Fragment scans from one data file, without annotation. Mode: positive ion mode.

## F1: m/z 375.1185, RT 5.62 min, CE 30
mass: 199.0865, h: 100; mass: 375.1185, h: 41

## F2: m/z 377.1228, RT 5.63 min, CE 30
mass: 160.0755, h: 2; mass: 199.0865, h: 63; mass: 200.0901, h: 34; mass: 201.0923, h: 29; mass: 201.1021, h: 100; mass: 226.8492, h: 6

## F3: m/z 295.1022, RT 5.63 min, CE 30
mass: 57.0337, h: 37; mass: 69.0335, h: 36; mass: 73.0285, h: 88; mass: 84.0809, h: 58; mass: 85.0284, h: 75; mass: 97.0284, h: 53; mass: 115.0389, h: 100; mass: 115.0865, h: 58; mass: 152.0817, h: 37; mass: 226.8444, h: 47

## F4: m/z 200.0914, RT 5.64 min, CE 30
mass: 72.0809, h: 1; mass: 129.1023, h: 1; mass: 136.0757, h: 1; mass: 141.0480, h: 1; mass: 172.0952, h: 1; mass: 200.0901, h: 100

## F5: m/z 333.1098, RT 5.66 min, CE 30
mass: 213.0978, h: 3; mass: 226.8434, h: 2; mass: 226.8490, h: 3; mass: 230.0506, h: 2; mass: 231.0540, h: 5; mass: 244.0621, h: 7; mass: 245.0741, h: 24; mass: 246.0774, h: 91; mass: 288.0879, h: 5; mass: 333.1093, h: 100

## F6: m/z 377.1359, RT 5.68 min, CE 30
mass: 160.0757, h: 2; mass: 199.0865, h: 33; mass: 200.0901, h: 21; mass: 201.0668, h: 5; mass: 201.0925, h: 13; mass: 201.1025, h: 100; mass: 226.8420, h: 3; mass: 226.8491, h: 3; mass: 377.1313, h: 54

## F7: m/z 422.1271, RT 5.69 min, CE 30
mass: 85.0286, h: 5; mass: 226.8493, h: 9; mass: 227.0814, h: 27; mass: 228.0851, h: 53; mass: 245.0918, h: 51; mass: 246.0955, h: 100; mass: 422.1288, h: 76

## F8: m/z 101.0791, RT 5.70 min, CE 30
mass: 56.0495, h: 10; mass: 84.0445, h: 100; mass: 101.0790, h: 8

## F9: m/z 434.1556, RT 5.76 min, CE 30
mass: 213.0895, h: 18; mass: 226.8447, h: 16; mass: 226.8609, h: 2; mass: 258.1234, h: 100; mass: 434.1558, h: 63

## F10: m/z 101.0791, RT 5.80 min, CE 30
mass: 56.0495, h: 8; mass: 84.0445, h: 100; mass: 101.0790, h: 8

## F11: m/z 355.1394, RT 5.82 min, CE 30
mass: 85.0286, h: 3; mass: 98.0600, h: 4; mass: 146.0602, h: 5; mass: 148.0758, h: 4; mass: 177.1023, h: 100; mass: 178.1058, h: 53; mass: 179.1085, h: 43; mass: 179.1181, h: 8; mass: 226.8464, h: 5; mass: 355.1402, h: 36

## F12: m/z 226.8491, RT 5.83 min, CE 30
mass: 84.0808, h: 73; mass: 121.0646, h: 74; mass: 135.0916, h: 70; mass: 163.0865, h: 86; mass: 181.0974, h: 43; mass: 181.1333, h: 44; mass: 209.0913, h: 100; mass: 226.8526, h: 93
